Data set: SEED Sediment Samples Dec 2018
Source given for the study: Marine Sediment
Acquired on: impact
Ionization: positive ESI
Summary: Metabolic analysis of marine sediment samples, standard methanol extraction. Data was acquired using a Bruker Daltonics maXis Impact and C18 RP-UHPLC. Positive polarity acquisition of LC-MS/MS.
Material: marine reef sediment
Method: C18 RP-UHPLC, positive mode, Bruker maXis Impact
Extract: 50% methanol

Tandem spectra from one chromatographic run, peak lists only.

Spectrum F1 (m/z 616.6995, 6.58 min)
m/z  Int.
89.061  6
133.085  5
177.111  2
307.263  9
308.267  3
331.953  4
352.944  2
393.970  7
413.977  5
415.970  4
455.987  8
475.993  9
477.988  13
481.261  3
540.005  32
558.020  8
572.668  4
573.008  5
573.338  3
614.693  4
615.021  4
616.698  100

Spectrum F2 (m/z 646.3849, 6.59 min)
m/z  Int.
89.060  4
147.115  2
158.965  2
200.952  3
226.952  2
262.924  3
284.197  2
307.261  17
308.271  5
393.215  3
437.234  3
481.263  4
537.286  3
602.023  15
602.357  10
603.023  3
643.413  3
644.011  6
644.373  6
646.384  100

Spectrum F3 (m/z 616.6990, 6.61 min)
m/z  Int.
89.060  8
95.084  6
216.921  6
289.946  7
291.938  10
292.922  8
307.267  8
329.954  6
331.956  14
351.955  9
353.957  10
393.969  29
395.969  7
413.980  19
415.973  18
455.986  21
457.980  6
475.991  32
477.989  36
540.005  100
558.016  33
616.696  87

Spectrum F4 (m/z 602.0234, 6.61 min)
m/z  Int.
89.060  13
95.082  8
200.947  9
213.185  43
307.264  11
371.160  10
558.322  10
558.659  9
600.355  13
602.022  100

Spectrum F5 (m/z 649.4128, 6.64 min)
m/z  Int.
133.086  3
159.963  3
227.130  3
371.156  4
463.257  3
533.121  4
646.376  7
646.713  4
647.387  5
649.412  100

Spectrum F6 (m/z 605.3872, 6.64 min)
m/z  Int.
200.951  5
227.206  4
371.164  5
584.002  5
602.369  5
603.347  10
603.405  5
605.388  100

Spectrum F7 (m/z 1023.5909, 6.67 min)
m/z  Int.
137.133  5
154.160  4
158.963  7
258.187  6
301.195  4
422.252  4
449.216  5
466.231  5
558.376  8
584.346  5
602.364  14
722.440  7
748.401  4
766.440  4
858.539  4
902.544  7
903.554  5
1023.594  100

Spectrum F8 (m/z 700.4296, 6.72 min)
m/z  Int.
89.057  1
95.084  1
133.083  1
177.112  1
226.952  1
307.264  5
308.266  1
343.221  1
634.383  3
634.891  2
635.400  1
643.887  1
644.011  1
697.923  1
700.430  100

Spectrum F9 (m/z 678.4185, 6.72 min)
m/z  Int.
89.059  1
133.084  1
177.109  1
307.264  6
308.266  1
612.381  2
612.881  1
675.406  1
675.905  1
678.416  100

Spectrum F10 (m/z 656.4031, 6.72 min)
m/z  Int.
89.060  1
133.087  1
307.264  5
308.266  1
590.364  1
590.859  1
599.359  1
653.395  1
656.403  100

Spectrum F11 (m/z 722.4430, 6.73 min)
m/z  Int.
133.085  1
177.115  1
307.262  6
343.221  9
568.358  1
590.364  1
656.403  19
656.905  13
657.411  5
686.902  1
719.416  2
720.901  2
722.441  100

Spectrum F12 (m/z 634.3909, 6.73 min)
m/z  Int.
133.084  1
307.264  5
308.268  1
355.216  1
568.350  1
568.859  1
569.354  1
577.345  1
631.384  1
634.390  100

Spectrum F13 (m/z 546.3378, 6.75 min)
m/z  Int.
81.068  1
89.060  1
95.085  1
109.100  1
133.085  1
307.263  7
308.265  2
489.286  1
543.325  1
544.328  1
546.337  100

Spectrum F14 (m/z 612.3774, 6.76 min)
m/z  Int.
89.057  1
95.084  1
109.103  1
133.084  1
177.109  1
307.264  7
308.265  1
546.338  3
546.835  2
547.348  1
609.368  1
609.868  1
610.367  1
610.857  1
612.377  100

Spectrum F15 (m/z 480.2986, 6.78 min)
m/z  Int.
81.063  11
121.106  16
133.083  14
307.266  47
477.286  19
478.289  12
480.298  100

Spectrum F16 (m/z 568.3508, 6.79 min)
m/z  Int.
89.059  2
133.085  1
177.112  1
307.263  5
308.264  1
453.319  1
565.339  1
568.350  100

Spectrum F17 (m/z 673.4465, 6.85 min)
m/z  Int.
200.951  1
227.200  3
228.200  1
607.368  1
607.869  1
670.416  1
671.421  1
673.449  100

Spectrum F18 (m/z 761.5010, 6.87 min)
m/z  Int.
216.920  2
226.954  2
294.936  1
695.437  1
758.446  1
761.503  100

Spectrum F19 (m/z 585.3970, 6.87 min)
m/z  Int.
133.086  7
227.200  100
228.204  17
519.318  8
519.815  7
582.346  5

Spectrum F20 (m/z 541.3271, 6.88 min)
m/z  Int.
89.060  1
133.085  1
227.200  11
228.204  2
541.327  100

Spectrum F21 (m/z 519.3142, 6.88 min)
m/z  Int.
133.085  1
227.200  13
228.202  2
519.313  100

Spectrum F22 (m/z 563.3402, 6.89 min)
m/z  Int.
89.059  1
227.200  8
228.203  1
497.300  6
497.803  3
498.304  1
563.340  100

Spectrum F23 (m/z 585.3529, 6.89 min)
m/z  Int.
144.076  1
227.201  8
228.206  1
262.922  1
277.099  1
395.698  1
475.288  4
475.791  4
476.288  1
483.280  1
497.297  3
497.802  2
519.313  15
519.813  11
520.315  2
527.290  1
551.313  1
585.354  100

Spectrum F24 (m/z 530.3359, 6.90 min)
m/z  Int.
89.058  4
133.086  3
177.111  2
227.200  94
228.204  13
233.069  3
277.095  2
333.189  4
377.213  3
475.290  3
497.300  100
497.803  52
498.302  16
498.804  4
505.282  4
505.791  2

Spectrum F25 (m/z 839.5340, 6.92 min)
m/z  Int.
839.534  100

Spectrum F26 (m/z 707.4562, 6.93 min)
m/z  Int.
707.457  100
707.812  2
707.904  1

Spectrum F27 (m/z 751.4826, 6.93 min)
m/z  Int.
751.482  100
751.849  1

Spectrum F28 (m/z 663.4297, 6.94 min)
m/z  Int.
663.431  100
663.774  2
663.864  1

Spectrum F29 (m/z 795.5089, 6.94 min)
m/z  Int.
663.428  1
795.509  100

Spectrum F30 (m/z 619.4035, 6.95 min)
m/z  Int.
419.226  1
619.404  100

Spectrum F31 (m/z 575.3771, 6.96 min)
m/z  Int.
375.200  1
575.378  100

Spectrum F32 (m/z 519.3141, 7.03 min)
m/z  Int.
227.202  6
323.257  3
349.183  3
393.202  3
437.240  3
481.258  4
517.337  10
517.390  4
519.315  100

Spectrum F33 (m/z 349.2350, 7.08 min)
m/z  Int.
128.951  5
349.235  100

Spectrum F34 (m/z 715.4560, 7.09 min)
m/z  Int.
177.113  5
698.898  5
712.419  7
712.916  9
713.378  4
713.425  6
715.461  100

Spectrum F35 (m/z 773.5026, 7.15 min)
m/z  Int.
133.084  5
158.964  6
216.924  5
226.953  18
227.201  9
707.451  7
771.459  16
771.961  13
773.502  100

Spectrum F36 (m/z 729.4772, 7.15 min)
m/z  Int.
227.200  2
262.922  2
727.387  3
727.436  4
729.476  100

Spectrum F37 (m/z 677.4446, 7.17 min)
m/z  Int.
154.160  2
200.952  9
226.956  3
307.266  5
511.198  2
674.379  3
675.407  4
675.448  3
677.444  100

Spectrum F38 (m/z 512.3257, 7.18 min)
m/z  Int.
128.952  7
287.064  11
303.236  11
509.307  9
509.804  12
510.305  7
512.327  100

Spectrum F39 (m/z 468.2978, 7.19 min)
m/z  Int.
227.200  3
262.930  4
468.297  100

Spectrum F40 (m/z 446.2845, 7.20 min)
m/z  Int.
194.937  4
443.299  7
443.331  12
444.332  6
446.284  100

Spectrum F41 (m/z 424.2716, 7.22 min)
m/z  Int.
324.324  41
424.274  100

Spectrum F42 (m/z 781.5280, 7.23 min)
m/z  Int.
226.952  1
738.437  1
778.483  1
781.528  100

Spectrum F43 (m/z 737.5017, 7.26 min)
m/z  Int.
177.109  1
200.953  2
226.949  2
303.233  1
307.262  3
667.404  1
694.076  2
694.406  1
734.455  1
735.443  1
735.937  1
737.501  100

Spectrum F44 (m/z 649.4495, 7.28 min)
m/z  Int.
226.950  2
612.384  1
647.397  2
649.450  100

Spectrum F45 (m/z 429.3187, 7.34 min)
m/z  Int.
90.976  6
158.964  3
311.296  18
312.302  2
429.318  100

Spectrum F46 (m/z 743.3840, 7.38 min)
m/z  Int.
158.965  1
200.950  3
216.924  2
226.950  1
336.924  3
343.218  1
724.096  1
741.491  2
743.386  100

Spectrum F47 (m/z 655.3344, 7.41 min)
m/z  Int.
89.060  1
128.953  1
177.117  1
226.952  1
283.263  1
481.263  1
651.914  1
652.404  1
653.425  1
655.334  100

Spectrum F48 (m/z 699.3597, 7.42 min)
m/z  Int.
133.089  2
158.962  4
226.951  4
232.910  2
288.922  2
320.870  2
644.012  3
654.719  4
655.067  2
655.386  2
655.720  2
697.427  2
699.362  100

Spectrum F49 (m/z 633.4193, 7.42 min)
m/z  Int.
103.023  6
128.951  5
133.086  7
147.046  20
158.964  5
226.953  9
307.260  10
610.690  10
611.027  15
611.369  11
611.706  10
629.896  7
630.427  25
631.031  5
631.418  6
633.418  100

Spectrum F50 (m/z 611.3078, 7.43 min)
m/z  Int.
200.949  1
611.308  100

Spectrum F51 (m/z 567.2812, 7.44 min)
m/z  Int.
226.952  1
227.197  1
567.281  100

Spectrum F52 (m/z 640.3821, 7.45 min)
m/z  Int.
200.951  3
307.263  3
596.020  4
596.348  7
596.686  5
607.890  2
638.366  3
640.380  100

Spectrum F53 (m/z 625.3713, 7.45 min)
m/z  Int.
393.971  3
475.993  3
477.988  5
540.006  10
541.008  3
558.017  4
622.029  100
623.031  24
625.368  9

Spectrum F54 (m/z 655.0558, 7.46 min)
m/z  Int.
177.111  3
216.922  4
307.258  3
566.678  4
568.305  3
596.350  3
610.695  21
611.025  19
611.365  13
611.691  8
613.349  3
653.403  3
655.054  100

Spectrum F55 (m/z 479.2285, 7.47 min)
m/z  Int.
479.158  1
479.229  100

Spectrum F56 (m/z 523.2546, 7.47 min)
m/z  Int.
227.200  2
255.231  2
521.319  1
523.255  100

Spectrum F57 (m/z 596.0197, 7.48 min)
m/z  Int.
89.058  2
133.085  2
158.963  4
200.952  4
227.200  4
264.877  2
307.264  4
393.209  2
525.282  2
551.996  3
553.000  2
563.356  7
563.855  4
564.366  2
569.320  2
592.853  3
596.019  100

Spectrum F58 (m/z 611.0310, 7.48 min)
m/z  Int.
200.951  15
216.920  3
226.950  3
307.263  4
566.668  12
566.997  8
567.342  4
567.667  2
569.314  3
571.985  2
580.349  2
580.850  2
581.309  2
581.349  2
608.400  3
609.377  2
611.028  100

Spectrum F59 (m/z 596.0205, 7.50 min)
m/z  Int.
200.953  10
227.198  4
551.994  14
552.324  3
552.663  7
581.342  4
596.019  100

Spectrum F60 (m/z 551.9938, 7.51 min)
m/z  Int.
89.060  3
90.976  6
133.087  3
158.966  3
218.921  3
307.263  4
519.332  15
519.832  6
527.329  3
548.821  4
549.344  3
551.990  100

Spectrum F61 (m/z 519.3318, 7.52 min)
m/z  Int.
81.070  1
89.059  1
147.100  1
200.951  1
516.328  1
517.312  1
517.375  1
519.331  100

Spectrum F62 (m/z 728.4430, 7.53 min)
m/z  Int.
89.059  1
133.084  2
177.113  1
307.262  4
308.266  1
481.261  1
662.892  1
663.907  1
684.409  1
692.414  1
709.748  1
710.422  1
724.771  1
725.433  1
728.443  100

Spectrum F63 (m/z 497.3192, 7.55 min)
m/z  Int.
90.979  1
158.964  4
226.950  2
497.318  100
